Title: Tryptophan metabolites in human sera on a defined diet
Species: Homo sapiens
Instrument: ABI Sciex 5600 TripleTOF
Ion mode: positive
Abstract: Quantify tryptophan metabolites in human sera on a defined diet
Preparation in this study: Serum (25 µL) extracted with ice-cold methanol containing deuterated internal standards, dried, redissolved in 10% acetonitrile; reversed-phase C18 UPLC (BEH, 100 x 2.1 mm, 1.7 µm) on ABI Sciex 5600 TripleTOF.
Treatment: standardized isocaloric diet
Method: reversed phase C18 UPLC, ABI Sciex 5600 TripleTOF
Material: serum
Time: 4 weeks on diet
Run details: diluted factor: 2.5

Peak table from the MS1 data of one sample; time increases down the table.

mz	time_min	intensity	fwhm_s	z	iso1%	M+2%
385.810	13.49	4.2e2	9	-	-	-
460.346	13.49	3.3e2	16	-	-	-
351.257	13.49	2.5e2	39	-	-	-
384.873	13.49	2.4e2	57	-	-	-
404.836	13.49	2.4e2	74	-	-	-
405.340	13.49	2.3e2	34	-	-	-
466.377	13.49	2.3e2	25	-	-	-
464.369	13.53	6.1e2	16	-	-	-
367.252	13.53	4.0e2	14	-	-	-
165.179	13.53	3.7e2	14	-	-	-
367.342	13.53	2.7e2	32	-	-	-
179.197	13.53	2.5e2	14	-	-	-
175.164	13.53	2.5e2	28	-	-	-
184.188	13.53	1.8e2	32	-	-	-
293.244	13.57	6.0e2	7	-	-	-
476.366	13.57	5.1e2	11	-	-	-
167.159	13.57	4.5e2	12	-	-	-
55.045	13.57	4.0e2	21	-	-	-
399.309	13.57	3.9e2	9	-	-	-
149.146	13.57	2.9e2	9	-	-	-
241.205	13.57	2.6e2	23	-	-	-
349.324	13.57	2.5e2	32	2	56	-
211.133	13.57	2.4e2	11	-	-	-
198.206	13.57	1.9e2	25	-	-	-
156.154	13.57	1.7e2	30	-	-	-
170.171	13.57	1.7e2	30	-	-	-
350.334	13.57	1.6e2	21	-	-	-
210.208	13.57	1.5e2	28	-	-	-
142.136	13.57	1.4e2	28	-	-	-
170.134	13.57	1.2e2	16	-	-	-
121.111	13.57	1.1e2	25	-	-	-
128.118	13.57	9.6e1	16	-	-	-
378.306	13.61	5.3e2	14	-	-	-
412.323	13.61	4.7e2	9	-	-	-
324.326	13.61	4.7e2	16	-	-	-
212.223	13.61	4.4e2	9	-	-	-
431.316	13.61	3.9e2	11	-	-	-
358.346	13.61	2.8e2	32	-	-	-
479.389	13.61	2.7e2	34	-	-	-
405.310	13.61	2.3e2	28	-	-	-
272.293	13.61	2.0e2	34	-	-	-
193.177	13.61	1.9e2	14	-	-	-
447.436	13.61	1.9e2	39	-	-	-
299.294	13.61	1.9e2	9	-	-	-
457.392	13.61	1.8e2	16	-	-	-
355.279	13.61	1.5e2	18	-	-	-
305.265	13.61	1.5e2	18	-	-	-
135.129	13.61	1.4e2	28	-	-	-
300.178	13.61	1.4e2	39	-	-	-
284.327	13.65	5.5e2	16	-	-	-
491.908	13.65	5.3e2	11	-	-	-
430.428	13.65	4.2e2	18	-	-	-
449.342	13.65	3.5e2	9	-	-	-
496.029	13.65	2.8e2	11	-	-	-
211.191	13.65	2.3e2	11	-	-	-
133.113	13.65	7.1e1	23	-	-	-
361.316	13.69	5.6e2	11	-	-	-
469.891	13.69	4.7e2	11	-	-	-
447.876	13.72	4.5e2	9	2	62	-
443.398	13.72	4.4e2	14	-	-	-
179.161	13.72	3.4e2	11	-	-	-
417.847	13.72	2.9e2	9	-	-	-
439.863	13.72	2.9e2	9	-	-	-
471.368	13.72	2.2e2	28	-	-	-
224.224	13.72	1.1e2	18	-	-	-
153.141	13.72	8.9e1	14	-	-	-
327.115	13.76	6.7e2	11	-	-	-
425.860	13.76	3.5e2	9	-	-	-
279.411	13.76	3.1e2	14	-	-	-
399.369	13.76	2.4e2	11	-	-	-
343.372	13.76	2.3e2	28	-	-	-
411.388	13.76	1.7e2	14	-	-	-
186.168	13.80	6.0e2	14	-	-	-
169.139	13.80	3.2e2	14	-	-	-
339.205	13.84	1.8e2	14	-	-	-
123.128	13.84	8.6e1	11	-	-	-
406.323	13.88	5.9e2	14	2	53	-
486.026	13.88	5.9e2	7	3	74	-
484.370	13.88	5.1e2	9	3	57	-
414.836	13.88	4.6e2	14	-	-	-
255.259	13.88	4.3e2	11	-	-	-
384.306	13.88	4.3e2	9	-	-	-
322.305	13.88	4.0e2	9	-	-	-
499.048	13.88	3.4e2	9	-	-	-
392.821	13.88	3.2e2	14	-	-	-
261.177	13.88	2.8e2	46	-	-	-
462.358	13.88	2.6e2	16	-	-	-
437.421	13.88	2.0e2	14	-	-	-
383.340	13.88	1.9e2	30	-	-	-
498.914	13.92	5.4e2	14	-	-	-
419.365	13.92	4.8e2	16	-	-	-
381.270	13.92	3.7e2	18	-	-	-
456.670	13.92	3.4e2	14	-	-	-
441.349	13.92	3.3e2	14	-	-	-
491.403	13.92	3.3e2	11	-	-	-
351.324	13.92	1.1e2	18	-	-	-
482.718	13.92	1.1e2	9	-	-	-
131.117	13.92	1.1e2	16	-	-	-
377.309	13.92	1.0e2	21	-	-	-
115.121	13.92	9.8e1	39	-	-	-
